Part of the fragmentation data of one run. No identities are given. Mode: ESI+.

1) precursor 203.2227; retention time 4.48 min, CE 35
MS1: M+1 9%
72.071 <16>; 93.071 <5>; 112.103 <66>; 113.149 <5>; 115.109 <54>; 121.161 <3>; 129.076 <45>; 130.127 <3>; 132.150 <100>; 133.097 <9>; 138.146 <17>; 163.038 <4>; 184.226 <2>; 186.153 <76>; 187.221 <9>

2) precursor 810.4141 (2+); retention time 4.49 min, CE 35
308.162 <3>; 456.196 <2>; 665.947 <16>; 679.922 <55>; 722.504 <14>; 727.723 <5>; 736.453 <100>; 787.957 <19>; 793.064 <8>; 801.619 <6>; 994.418 <6>; 1065.382 <9>; 1066.601 <3>; 1136.438 <2>; 1164.437 <26>; 1165.491 <6>; 1221.588 <11>; 1222.573 <4>

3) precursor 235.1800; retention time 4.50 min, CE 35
86.027 <100>; 87.161 <6>

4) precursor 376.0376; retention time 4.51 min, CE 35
307.953 <100>; 309.014 <8>

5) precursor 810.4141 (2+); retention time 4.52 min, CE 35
665.850 <9>; 666.516 <6>; 680.256 <54>; 722.384 <8>; 723.039 <7>; 728.108 <5>; 736.584 <100>; 737.518 <13>; 788.081 <17>; 793.043 <4>; 793.986 <5>; 994.351 <6>; 1065.389 <7>; 1066.477 <5>; 1164.505 <18>; 1165.564 <10>; 1221.584 <8>; 1222.512 <5>

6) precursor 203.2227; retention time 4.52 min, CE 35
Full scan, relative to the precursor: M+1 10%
72.051 <12>; 98.087 <9>; 112.087 <58>; 115.066 <47>; 129.091 <41>; 132.137 <100>; 139.184 <2>; 186.223 <79>

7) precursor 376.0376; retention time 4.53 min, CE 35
307.974 <100>; 308.989 <7>

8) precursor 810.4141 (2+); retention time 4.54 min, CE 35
666.076 <15>; 679.782 <31>; 680.482 <34>; 722.303 <6>; 723.019 <6>; 736.547 <100>; 737.500 <16>; 788.064 <16>; 789.099 <4>; 793.195 <8>; 794.170 <5>; 994.399 <4>; 1065.516 <7>; 1066.500 <6>; 1164.512 <20>; 1165.501 <12>; 1221.588 <10>; 1222.603 <4>

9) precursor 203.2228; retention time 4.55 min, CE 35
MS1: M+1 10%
72.038 <12>; 98.098 <9>; 112.073 <60>; 115.097 <45>; 129.165 <41>; 132.120 <100>; 139.083 <2>; 186.169 <80>

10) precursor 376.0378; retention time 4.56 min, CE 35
307.960 <100>; 309.089 <4>

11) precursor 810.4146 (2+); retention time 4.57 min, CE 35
665.895 <8>; 666.555 <10>; 679.784 <34>; 680.495 <31>; 722.613 <15>; 727.851 <5>; 736.563 <100>; 737.456 <14>; 788.170 <17>; 793.696 <6>; 994.357 <5>; 1065.420 <10>; 1066.436 <5>; 1164.446 <21>; 1165.443 <12>; 1166.515 <4>; 1221.542 <10>; 1222.595 <5>

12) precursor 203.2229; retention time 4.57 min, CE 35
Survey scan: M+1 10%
72.042 <13>; 98.135 <9>; 112.094 <58>; 115.091 <44>; 129.110 <36>; 132.149 <100>; 139.109 <3>; 186.190 <77>

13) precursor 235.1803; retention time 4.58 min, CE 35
86.058 <100>; 87.100 <5>

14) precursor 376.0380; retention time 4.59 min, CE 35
307.981 <100>; 309.005 <7>

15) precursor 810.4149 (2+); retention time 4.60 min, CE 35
665.854 <14>; 666.601 <11>; 679.773 <55>; 680.596 <39>; 722.733 <22>; 727.690 <9>; 736.309 <100>; 737.065 <83>; 788.160 <29>; 793.286 <11>; 994.383 <7>; 1065.424 <13>; 1066.464 <6>; 1164.541 <29>; 1165.565 <18>; 1166.476 <5>; 1221.613 <12>; 1222.550 <8>

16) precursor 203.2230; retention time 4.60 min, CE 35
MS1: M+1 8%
72.042 <12>; 98.058 <8>; 112.111 <59>; 115.132 <46>; 129.109 <39>; 132.126 <100>; 186.125 <79>

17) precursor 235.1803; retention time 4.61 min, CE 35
86.056 <100>; 87.064 <6>

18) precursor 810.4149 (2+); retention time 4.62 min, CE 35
308.242 <4>; 665.863 <9>; 666.514 <7>; 679.813 <40>; 680.538 <26>; 722.589 <11>; 727.738 <4>; 736.594 <100>; 737.555 <10>; 788.162 <15>; 793.259 <10>; 994.433 <5>; 1065.459 <10>; 1066.439 <5>; 1164.537 <19>; 1165.533 <12>; 1221.534 <8>; 1222.502 <7>

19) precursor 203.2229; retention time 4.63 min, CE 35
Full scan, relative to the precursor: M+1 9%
72.065 <13>; 98.024 <9>; 112.102 <57>; 115.121 <48>; 129.093 <35>; 132.122 <100>; 186.201 <77>

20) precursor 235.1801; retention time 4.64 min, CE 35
86.064 <100>; 87.072 <5>

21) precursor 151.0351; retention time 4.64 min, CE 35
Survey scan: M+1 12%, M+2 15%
110.025 <100>; 111.027 <6>; 127.894 <5>

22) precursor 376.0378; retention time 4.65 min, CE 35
307.969 <100>; 308.929 <7>

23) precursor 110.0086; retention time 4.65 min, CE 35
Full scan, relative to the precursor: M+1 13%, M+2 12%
65.997 <100>; 67.045 <45>; 69.053 <23>; 69.971 <4>; 72.021 <2>; 81.950 <65>; 83.085 <28>; 85.891 <2>; 86.921 <4>; 92.898 <4>; 101.134 <23>

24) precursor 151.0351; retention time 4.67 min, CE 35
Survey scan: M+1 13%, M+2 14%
110.014 <100>; 110.983 <9>; 127.900 <8>

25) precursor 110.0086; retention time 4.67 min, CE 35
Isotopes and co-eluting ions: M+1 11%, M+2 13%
65.995 <100>; 67.061 <41>; 68.961 <23>; 70.020 <8>; 81.975 <52>; 83.011 <21>

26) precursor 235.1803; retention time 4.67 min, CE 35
86.045 <100>; 87.064 <5>

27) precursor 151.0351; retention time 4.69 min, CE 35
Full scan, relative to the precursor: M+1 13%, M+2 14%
109.990 <100>; 110.977 <7>; 127.893 <6>

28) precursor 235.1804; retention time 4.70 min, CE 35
86.044 <100>; 87.159 <5>

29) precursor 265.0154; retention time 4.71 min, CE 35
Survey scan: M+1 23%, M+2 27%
223.938 <100>; 241.721 <27>

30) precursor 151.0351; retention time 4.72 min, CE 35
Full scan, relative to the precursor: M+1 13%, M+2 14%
109.973 <100>; 111.052 <10>; 127.916 <8>

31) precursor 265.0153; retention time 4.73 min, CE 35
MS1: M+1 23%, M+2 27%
223.907 <100>; 224.959 <7>; 241.716 <29>; 242.910 <2>

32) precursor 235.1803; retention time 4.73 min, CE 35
86.038 <100>

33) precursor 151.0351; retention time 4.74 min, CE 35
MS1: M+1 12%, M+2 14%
110.006 <100>; 110.958 <10>; 127.961 <8>

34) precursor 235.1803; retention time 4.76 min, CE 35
86.064 <100>

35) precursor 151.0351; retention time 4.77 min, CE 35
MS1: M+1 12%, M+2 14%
109.988 <100>; 110.985 <8>; 127.903 <7>

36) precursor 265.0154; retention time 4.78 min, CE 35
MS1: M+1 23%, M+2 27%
223.913 <100>; 224.941 <5>; 241.721 <27>

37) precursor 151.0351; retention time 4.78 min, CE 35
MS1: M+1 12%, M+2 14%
111.940 <100>; 129.846 <8>

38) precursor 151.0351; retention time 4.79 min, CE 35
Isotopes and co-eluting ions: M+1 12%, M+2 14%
110.012 <100>; 111.026 <10>; 127.848 <8>

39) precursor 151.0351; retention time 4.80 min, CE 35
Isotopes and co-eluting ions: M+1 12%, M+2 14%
111.970 <100>; 129.890 <7>

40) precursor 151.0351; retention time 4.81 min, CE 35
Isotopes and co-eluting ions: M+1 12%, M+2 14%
109.978 <100>; 111.076 <12>; 127.857 <8>

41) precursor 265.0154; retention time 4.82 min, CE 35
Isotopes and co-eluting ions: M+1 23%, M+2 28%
223.917 <100>; 225.031 <4>; 241.697 <27>

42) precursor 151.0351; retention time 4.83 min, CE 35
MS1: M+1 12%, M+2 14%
111.950 <100>; 129.944 <8>

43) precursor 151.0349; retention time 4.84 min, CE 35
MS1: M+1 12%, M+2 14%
110.009 <100>; 110.979 <10>; 127.913 <7>

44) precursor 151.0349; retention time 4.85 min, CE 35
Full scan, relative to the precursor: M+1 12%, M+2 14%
111.182 <6>; 111.968 <100>; 129.872 <8>

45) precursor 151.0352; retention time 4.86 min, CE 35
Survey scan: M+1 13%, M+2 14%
109.995 <100>; 111.071 <10>; 127.954 <8>

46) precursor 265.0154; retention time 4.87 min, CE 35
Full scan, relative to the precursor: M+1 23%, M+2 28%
223.903 <100>; 225.034 <2>; 241.650 <28>

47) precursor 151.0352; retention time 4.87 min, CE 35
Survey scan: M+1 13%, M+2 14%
111.301 <8>; 111.946 <100>; 129.830 <8>

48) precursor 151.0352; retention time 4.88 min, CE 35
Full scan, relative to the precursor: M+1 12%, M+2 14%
109.934 <100>; 110.980 <10>; 127.920 <7>

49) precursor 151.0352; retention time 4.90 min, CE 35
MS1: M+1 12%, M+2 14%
111.075 <5>; 111.980 <100>; 130.048 <7>

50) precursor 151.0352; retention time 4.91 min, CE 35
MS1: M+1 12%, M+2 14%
110.024 <100>; 110.983 <10>; 127.883 <8>

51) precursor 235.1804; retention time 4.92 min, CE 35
86.043 <100>; 217.175 <6>

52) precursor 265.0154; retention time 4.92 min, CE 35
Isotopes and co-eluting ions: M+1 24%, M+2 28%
223.899 <100>; 241.154 <4>; 241.804 <25>

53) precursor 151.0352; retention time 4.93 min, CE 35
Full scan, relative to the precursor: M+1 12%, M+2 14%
110.025 <100>; 110.989 <8>; 127.902 <7>

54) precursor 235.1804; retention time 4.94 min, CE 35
86.057 <100>; 163.143 <2>; 217.088 <7>

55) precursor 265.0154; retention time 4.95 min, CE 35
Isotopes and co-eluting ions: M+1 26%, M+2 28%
223.953 <100>; 241.702 <27>

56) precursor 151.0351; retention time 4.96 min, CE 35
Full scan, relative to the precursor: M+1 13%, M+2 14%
110.005 <100>; 110.975 <9>; 127.872 <7>

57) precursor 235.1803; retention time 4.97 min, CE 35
86.080 <100>; 87.084 <5>; 217.144 <8>

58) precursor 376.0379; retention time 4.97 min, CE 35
307.944 <100>; 308.923 <7>

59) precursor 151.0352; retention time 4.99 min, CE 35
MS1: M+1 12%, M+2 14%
109.971 <100>; 110.987 <9>; 127.918 <7>

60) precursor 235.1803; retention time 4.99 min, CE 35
86.043 <100>; 217.113 <7>

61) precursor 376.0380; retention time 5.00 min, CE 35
307.987 <100>; 308.935 <7>

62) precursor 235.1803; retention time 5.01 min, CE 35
86.066 <100>; 217.227 <7>

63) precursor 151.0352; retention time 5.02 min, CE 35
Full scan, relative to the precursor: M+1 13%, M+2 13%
109.981 <100>; 111.058 <8>; 127.891 <7>

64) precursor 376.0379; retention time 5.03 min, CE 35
307.975 <100>; 308.929 <6>

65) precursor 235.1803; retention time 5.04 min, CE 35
86.062 <100>; 87.106 <5>; 217.099 <6>

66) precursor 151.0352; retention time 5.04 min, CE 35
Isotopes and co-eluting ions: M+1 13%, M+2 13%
109.957 <100>; 110.995 <9>; 127.884 <7>

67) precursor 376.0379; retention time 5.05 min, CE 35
308.004 <100>; 309.000 <7>

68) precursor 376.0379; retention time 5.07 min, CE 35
307.951 <100>; 308.953 <6>

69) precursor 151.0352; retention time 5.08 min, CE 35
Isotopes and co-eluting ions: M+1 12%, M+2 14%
109.984 <100>; 110.958 <8>; 127.836 <8>

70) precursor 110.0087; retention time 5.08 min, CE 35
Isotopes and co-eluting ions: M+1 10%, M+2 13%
65.981 <100>; 68.926 <18>; 81.980 <50>

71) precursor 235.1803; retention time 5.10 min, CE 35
86.010 <100>; 87.062 <5>; 217.148 <7>

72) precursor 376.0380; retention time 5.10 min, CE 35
307.917 <100>; 309.077 <8>

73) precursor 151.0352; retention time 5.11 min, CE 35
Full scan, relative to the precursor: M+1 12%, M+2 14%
109.992 <100>; 110.965 <8>; 127.916 <8>

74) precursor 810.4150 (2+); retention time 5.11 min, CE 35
308.272 <2>; 665.976 <14>; 679.959 <55>; 722.386 <13>; 723.034 <3>; 727.727 <5>; 736.474 <100>; 787.837 <15>; 788.475 <5>; 793.201 <8>; 801.725 <5>; 994.379 <4>; 1065.397 <8>; 1066.444 <3>; 1164.586 <23>; 1165.643 <6>; 1221.539 <13>; 1222.616 <3>

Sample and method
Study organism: Cucurbita maxima
Mass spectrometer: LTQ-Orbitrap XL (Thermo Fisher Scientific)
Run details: isolate: KDRI2022_SE67_CM0001; treatment: raw; organism: Cucurbita maxima
Dataset: LC-MS analysis of boiled squash
